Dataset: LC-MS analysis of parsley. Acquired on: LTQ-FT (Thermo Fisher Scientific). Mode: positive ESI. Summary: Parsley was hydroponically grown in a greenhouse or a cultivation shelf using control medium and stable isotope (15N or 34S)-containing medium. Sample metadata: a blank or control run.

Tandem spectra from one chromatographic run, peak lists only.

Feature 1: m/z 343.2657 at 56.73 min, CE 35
m/z	intensity
325.3282	100
307.2808	5
302.1067	4

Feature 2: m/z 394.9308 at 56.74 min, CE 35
m/z	intensity
377.4168	100
338.9443	17
203.1840	11
323.2266	9
335.3033	9
283.1998	8
367.4438	8
282.3376	8
385.8961	7
332.0159	6
207.0974	6
247.0741	6
321.3472	6
241.0637	6
374.4334	5
352.9448	5
348.3958	5
307.2519	5

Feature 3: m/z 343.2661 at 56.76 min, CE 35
m/z	intensity
325.3266	100

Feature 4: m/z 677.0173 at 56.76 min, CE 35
m/z	intensity
658.5566	100
647.0054	38
612.6379	34
653.6812	32
589.5228	25
439.3817	23
668.9315	18
570.1169	16
411.3344	16
641.8981	15
508.8035	14
674.5878	13
607.4059	11
594.4054	10
481.0111	8
337.4140	8
369.1832	6
543.1479	5

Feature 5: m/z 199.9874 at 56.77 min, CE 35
m/z	intensity
158.9058	100

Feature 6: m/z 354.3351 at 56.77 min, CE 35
m/z	intensity
326.3961	100
336.2638	24
337.3293	6
312.9281	4

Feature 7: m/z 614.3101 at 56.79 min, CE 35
m/z	intensity
596.2433	100
597.0573	68
425.6521	26
572.8974	25
570.4207	25
560.1800	24
585.4953	16
567.5059	15
488.0176	15
493.0859	14
477.0177	14
500.1617	13
244.1696	12
496.3206	12
574.3541	11
315.0424	11
353.3936	11
524.0335	11

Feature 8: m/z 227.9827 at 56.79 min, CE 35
m/z	intensity
186.8773	100
210.1438	12
211.1939	3

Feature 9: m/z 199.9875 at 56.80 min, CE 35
m/z	intensity
158.8819	100

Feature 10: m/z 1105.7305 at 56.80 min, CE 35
m/z	intensity
956.6512	100
1088.1732	33

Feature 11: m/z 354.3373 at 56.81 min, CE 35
m/z	intensity
336.2878	100
337.3175	16
312.8149	7
310.2949	7
331.1127	6
327.0214	5
308.3474	4
311.0892	4

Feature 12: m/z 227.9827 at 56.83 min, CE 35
m/z	intensity
186.9639	100
210.1234	16
206.9287	5

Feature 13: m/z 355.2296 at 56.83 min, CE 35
m/z	intensity
337.3097	100
327.3880	54
313.7841	28
331.9710	7
319.3673	6
267.1635	5
331.2949	4

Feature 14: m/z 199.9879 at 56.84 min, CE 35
m/z	intensity
158.8577	100

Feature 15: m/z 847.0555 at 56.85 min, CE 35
m/z	intensity
838.9751	100
795.7948	91
800.5485	87
565.3908	63
623.8380	57
764.5624	49
829.3193	48
808.9581	47
344.0402	47
595.3010	44
714.7835	39
801.1876	35
654.3491	33
836.2294	32
551.4178	31
614.1682	30
828.5379	28
309.2521	24

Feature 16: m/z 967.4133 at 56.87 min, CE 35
m/z	intensity
948.5928	100
539.4626	67
927.9218	60
919.3466	54
940.7141	52
950.5797	48
912.2534	42
764.5040	33
904.5875	24
930.7036	21
327.2804	8
911.1929	8
947.6289	8
786.1756	8

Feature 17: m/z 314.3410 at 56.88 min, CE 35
m/z	intensity
296.3513	100
273.0295	11
268.3345	5

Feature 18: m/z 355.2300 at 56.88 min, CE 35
m/z	intensity
337.2660	100
336.4020	22
313.9212	20
319.1961	6
267.1016	5
331.6528	5
313.2809	5
297.0156	4

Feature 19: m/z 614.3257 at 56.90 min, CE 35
m/z	intensity
596.1191	100
597.5551	27
577.9156	19
567.9546	16
402.1781	14
311.2553	13
568.7607	12
435.2483	11
441.1838	8
563.5294	7
363.3176	7
502.3416	7
489.8163	6
518.6625	6
511.0541	6
499.4908	6
265.1928	6
288.2020	6

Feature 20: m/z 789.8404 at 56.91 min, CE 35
m/z	intensity
771.8864	100
766.2801	29
741.9409	27
743.3071	23
472.4804	16
768.0217	15
775.1766	15
736.3349	14
614.9775	12
662.4770	8
708.9033	7
673.6448	7
436.9977	6
770.8477	6
745.6381	5
606.7411	4
784.9352	4
753.2454	4

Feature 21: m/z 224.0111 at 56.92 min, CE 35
m/z	intensity
182.9737	100
208.0912	27
207.0635	23
205.1094	11
153.0148	9
152.0762	7
206.2373	6
200.9754	4
195.2140	4
164.8627	3
177.1317	3
178.0581	3

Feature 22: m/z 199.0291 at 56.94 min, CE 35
m/z	intensity
157.8965	100
96.9420	27
82.9447	26
68.9303	18
80.9260	17
121.1302	17
107.0464	16
95.0797	12
110.9863	12
181.0426	12
93.0140	11
114.0629	11
100.0310	9
128.1234	7
180.0614	6
125.0772	6
79.0965	6
67.0617	5

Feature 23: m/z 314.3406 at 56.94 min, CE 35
m/z	intensity
296.3498	100
286.3157	36
272.9967	7

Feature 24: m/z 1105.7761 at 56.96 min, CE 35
m/z	intensity
1077.7296	100
1059.6301	52
913.3435	32

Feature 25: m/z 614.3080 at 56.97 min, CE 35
m/z	intensity
596.4587	100
595.5364	27
597.4865	26
578.0128	25
568.3164	22
591.3190	21
607.0334	16
574.8801	16
243.0335	16
598.2426	15
303.3254	11
458.2323	11
539.3481	10
491.9965	10
401.0593	9
390.7799	9
525.2959	8
513.7562	8

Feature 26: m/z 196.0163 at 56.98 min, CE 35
m/z	intensity
154.9182	100
138.0827	86
139.0769	16
178.1331	10
176.9605	6
152.0224	6
172.8620	5
133.0199	5
168.1340	5
109.9892	4
153.1969	4
151.1427	4
81.0809	3
113.0085	3

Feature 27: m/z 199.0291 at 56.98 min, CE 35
m/z	intensity
157.9983	100
96.9164	23
106.9363	17
95.0535	15
80.9395	14
121.1187	12
181.0747	12
93.0213	11
111.0211	9
68.9823	8
79.0643	7
86.0182	6
114.0251	6
128.0353	6
100.0387	6
98.0530	5
66.9814	5
71.0037	5

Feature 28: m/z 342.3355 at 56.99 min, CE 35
m/z	intensity
324.3280	100
314.3873	71
300.6898	5
306.3058	3
301.3286	3

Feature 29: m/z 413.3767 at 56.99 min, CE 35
m/z	intensity
395.3614	100
301.2004	9
396.4074	6
158.9087	6
241.2177	4
372.3990	4
353.2280	3
227.0240	3
219.1275	3

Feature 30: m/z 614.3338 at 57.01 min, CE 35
m/z	intensity
596.3736	100
595.5084	47
572.6460	25
579.1523	25
597.4985	24
481.5251	20
369.3552	19
570.7377	17
520.4888	15
598.7158	15
601.2453	15
508.2554	14
464.3461	12
582.8725	11
578.1496	10
571.5170	10
550.2474	10
446.0446	10

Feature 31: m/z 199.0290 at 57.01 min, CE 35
m/z	intensity
158.0058	100
83.0706	23
97.0579	20
107.0349	15
95.0812	15
69.0281	14
80.9758	12
121.0102	11
100.0443	10
111.0969	10
114.0571	9
93.0537	8
128.1467	7
163.1236	7
72.0897	7
86.0154	6
171.0696	5
78.9455	4

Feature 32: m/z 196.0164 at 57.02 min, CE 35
m/z	intensity
154.9080	100
137.9659	84
138.9990	17
177.0833	14
178.2205	8
151.9729	7
163.1812	4
180.1366	4
151.0769	3

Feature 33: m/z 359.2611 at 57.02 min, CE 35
m/z	intensity
341.3430	100
296.3605	11
323.3779	10
106.0752	7
286.3485	3
313.3303	3
318.1122	3

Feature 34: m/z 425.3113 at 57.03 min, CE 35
m/z	intensity
407.3629	100
389.2550	19
408.1909	14
384.1106	11
370.3129	10
379.2135	8
345.7371	8
383.2940	8
309.0879	7
253.0520	6
397.7594	6
364.7635	6
221.1775	5
299.3080	5
365.4521	4
185.0003	4
289.2735	4
171.0437	4

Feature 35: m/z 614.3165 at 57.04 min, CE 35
m/z	intensity
596.1237	100
595.3497	38
597.2701	30
556.5728	20
538.7291	18
397.4276	18
525.3587	14
605.0870	13
484.6548	12
578.0434	11
481.5460	11
316.1930	10
345.8062	10
427.1604	9
371.0834	8
546.1882	8
509.5062	7
322.8344	7

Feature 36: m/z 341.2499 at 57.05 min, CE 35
m/z	intensity
323.2385	100
312.3831	12
135.1028	5
247.2940	4
121.0781	4
299.2832	3

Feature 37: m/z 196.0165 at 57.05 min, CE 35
m/z	intensity
154.9619	100
138.0023	74
139.0173	15
177.1843	15
178.1680	12
184.2290	11
133.0443	7
151.8782	7
151.1326	6
134.9044	6
153.0785	5
109.9825	5
148.9658	4
124.0515	4
150.1986	3

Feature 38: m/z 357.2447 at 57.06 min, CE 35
m/z	intensity
339.3247	100
321.2642	9
316.0466	7
328.3831	5
315.3703	4

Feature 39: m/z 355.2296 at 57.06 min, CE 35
m/z	intensity
326.3780	100
337.2925	51
327.3653	21
313.8707	15
319.2780	4

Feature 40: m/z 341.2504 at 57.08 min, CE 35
m/z	intensity
323.2967	100
312.3875	11
322.2723	4

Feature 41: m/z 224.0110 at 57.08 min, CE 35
m/z	intensity
182.8807	100
207.0264	40
208.0801	27
152.9438	9
206.0952	9
200.9480	7
152.0521	6
209.1527	6
205.2309	4
163.1185	4
179.8873	4
195.0661	3

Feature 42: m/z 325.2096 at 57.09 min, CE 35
m/z	intensity
268.1783	100
269.1725	75
307.3656	11
212.0543	5
213.0794	3

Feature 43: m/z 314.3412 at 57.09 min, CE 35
m/z	intensity
296.3493	100
272.9800	8
268.2810	4

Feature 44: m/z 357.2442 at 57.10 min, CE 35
m/z	intensity
339.3297	100
340.3127	23
314.3529	9
321.2720	8
315.9561	5
296.2885	5
329.1650	4
263.2496	4
311.2127	4
315.2886	3

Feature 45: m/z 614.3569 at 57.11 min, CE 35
m/z	intensity
596.1915	100
368.6750	43
597.8363	39
567.5369	24
568.6340	18
553.6685	17
177.0017	17
589.4504	17
325.2463	17
509.2783	16
287.2072	16
331.9195	15
596.9493	15
571.2181	14
562.6144	14
612.1878	14
595.0610	14
604.5392	14

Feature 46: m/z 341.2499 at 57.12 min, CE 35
m/z	intensity
323.3106	100
247.2549	5
305.3027	4

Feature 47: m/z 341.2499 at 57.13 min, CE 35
m/z	intensity
325.3273	100
307.1908	6
326.2413	4
301.9326	4

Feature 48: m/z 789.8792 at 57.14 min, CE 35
m/z	intensity
751.7217	100
772.4337	83
310.0781	72
727.4559	71
453.1843	65
752.6789	65
734.5428	61
634.6639	52
704.6800	51
558.3466	46
771.3808	45
605.8154	39
746.5232	36
521.5321	34
596.7677	32
753.8345	32
508.5074	27
323.2311	22

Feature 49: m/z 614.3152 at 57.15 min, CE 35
m/z	intensity
596.4578	100
595.7062	62
552.3005	39
605.6981	17
571.0123	16
573.2114	15
481.2935	14
568.6113	14
569.4092	13
550.9149	12
538.9146	12
477.5558	11
597.5067	11
451.7426	10
542.6391	10
518.2445	8
519.7397	8
587.2949	7

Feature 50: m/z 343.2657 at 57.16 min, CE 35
m/z	intensity
325.3191	100
314.3716	50
307.3513	6
282.3490	3

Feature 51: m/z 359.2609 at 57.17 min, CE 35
m/z	intensity
341.3886	100
323.1446	11
314.3680	10
106.0780	10
298.3183	5
317.9329	5

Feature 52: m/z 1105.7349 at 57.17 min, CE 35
m/z	intensity
1077.1465	100
953.7202	45
951.9038	37
1044.6693	22
829.8759	22
807.5419	17
1085.2341	9
874.1427	8

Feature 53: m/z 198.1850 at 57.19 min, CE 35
m/z	intensity
96.9934	100
82.9984	82
106.9684	66
81.0685	62
94.9851	56
121.0763	54
69.0066	48
93.0092	48
156.9080	40
100.1019	39
180.0824	38
111.0421	37
114.1015	30
125.1554	28
72.0567	24
128.1415	23
156.0073	21
85.9942	21

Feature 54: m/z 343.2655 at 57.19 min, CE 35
m/z	intensity
325.3166	100
314.3802	46

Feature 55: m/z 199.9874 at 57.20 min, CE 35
m/z	intensity
158.8398	100
182.0638	3

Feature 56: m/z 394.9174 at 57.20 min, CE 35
m/z	intensity
377.3206	100
376.2503	37
351.1592	13
386.0506	11
367.6523	8
301.2857	6
353.8968	5
358.3562	5
269.1749	4
163.1114	3
348.9974	3
348.1802	3

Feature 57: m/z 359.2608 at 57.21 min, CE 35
m/z	intensity
314.3572	100
105.9749	57
317.9558	31
330.8333	31
102.0860	24
342.7622	21
251.2870	20
292.3298	19
255.0932	13
322.1267	13
300.7245	12
283.0816	11
287.1459	10
345.2491	10
231.0431	9
275.9627	8
175.9780	8
246.9165	8

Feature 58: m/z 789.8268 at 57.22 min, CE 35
m/z	intensity
772.7962	100
702.1318	83
490.2817	82
771.6470	73
733.4146	69
758.9492	65
314.3359	52
770.7224	42
522.2153	40
632.8550	39
709.5445	36
751.7302	34
544.9039	29
591.1832	25
505.4686	25
734.4080	22
688.2883	21
753.1962	21

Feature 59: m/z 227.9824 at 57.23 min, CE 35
m/z	intensity
187.0102	100
210.2161	17
213.1960	5
200.0732	4
166.0443	3
181.9930	3

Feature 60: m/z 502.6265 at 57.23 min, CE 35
m/z	intensity
485.2659	100
484.2314	69
480.4609	42
456.8329	36
459.3188	26
452.0226	22
360.1008	22
492.9271	17
479.1762	15
329.9124	14
336.9214	14
281.2979	13
396.0932	13
288.0658	13
331.8036	12
412.0646	12
482.7301	12
386.4701	11

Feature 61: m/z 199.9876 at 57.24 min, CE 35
m/z	intensity
158.8669	100

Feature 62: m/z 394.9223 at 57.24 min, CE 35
m/z	intensity
377.4016	100
376.2890	30
283.1923	7
353.1292	7
296.1684	6
351.3086	6
352.2433	6
358.1960	5
161.1366	5
348.8790	5
191.1748	5
297.3036	5
367.2255	5
353.9668	4
335.3143	4
277.0894	4
374.1853	3
307.1162	3

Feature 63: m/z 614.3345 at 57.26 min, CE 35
m/z	intensity
595.6712	100
596.4805	81
508.6541	52
567.4184	43
539.4356	36
531.5394	34
599.0602	31
597.4482	27
572.8652	26
490.3514	26
568.9666	23
558.3874	23
514.7296	20
521.2183	20
486.5427	19
459.1879	19
587.3089	17
293.1856	16

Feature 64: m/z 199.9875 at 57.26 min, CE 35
m/z	intensity
158.9773	100

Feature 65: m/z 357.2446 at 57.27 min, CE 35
m/z	intensity
339.2952	100
321.2722	9
315.9507	8
296.3615	5

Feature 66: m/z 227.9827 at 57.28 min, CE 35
m/z	intensity
186.8694	100
210.1851	20
192.9091	6
185.0981	4
211.0529	4
182.1132	4
171.8822	4

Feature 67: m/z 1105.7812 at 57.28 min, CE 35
m/z	intensity
1061.0452	100
1048.3014	44
739.7307	32
1087.8345	22

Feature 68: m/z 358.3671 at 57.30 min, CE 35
m/z	intensity
339.7353	100
341.4178	59
317.0706	36
296.3368	35
106.0465	24
274.9664	12
322.2352	10
349.2893	8
329.3440	7
297.3482	7
102.0789	7
291.9927	5
294.2095	4
323.1060	4
273.9344	4
242.2909	3
343.2664	3
284.2686	3

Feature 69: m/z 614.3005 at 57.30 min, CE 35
m/z	intensity
596.1348	100
595.3821	70
597.3670	65
567.9083	60
578.4737	41
594.1428	35
569.8607	21
572.9952	20
603.9199	16
590.1376	15
555.1196	14
419.9571	13
540.2311	13
287.0854	13
571.7882	13
516.9019	12
579.4860	12
588.9164	12

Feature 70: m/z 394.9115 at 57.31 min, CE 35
m/z	intensity
377.3584	100
376.3289	26
351.7862	11
310.3631	8
337.2584	8
157.0373	6
363.1094	6
187.0987	6
348.3608	6
349.3152	6
386.3600	5
344.9028	5
200.9621	5
293.3096	4
269.2177	4
160.9522	4
353.0560	4
296.3596	4

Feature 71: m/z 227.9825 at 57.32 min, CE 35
m/z	intensity
186.9757	100
210.2547	15
211.1630	3

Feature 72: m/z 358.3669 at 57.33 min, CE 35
m/z	intensity
340.4224	100
339.6863	10
341.3952	10
316.9095	4

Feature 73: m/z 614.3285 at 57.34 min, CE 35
m/z	intensity
596.4456	100
595.5546	39
597.3716	28
567.9453	20
464.2675	13
576.9290	11
373.7830	11
540.2246	11
357.1141	11
593.7289	10
199.1715	10
588.0710	9
519.3786	8
607.1351	7
343.1216	7
361.2908	7
578.9943	6
569.0662	6

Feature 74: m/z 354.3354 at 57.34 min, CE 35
m/z	intensity
336.3295	100
312.9951	25
335.7092	12
266.9604	10
260.2361	5
345.2595	5
294.1056	4
313.8672	4
331.3326	3
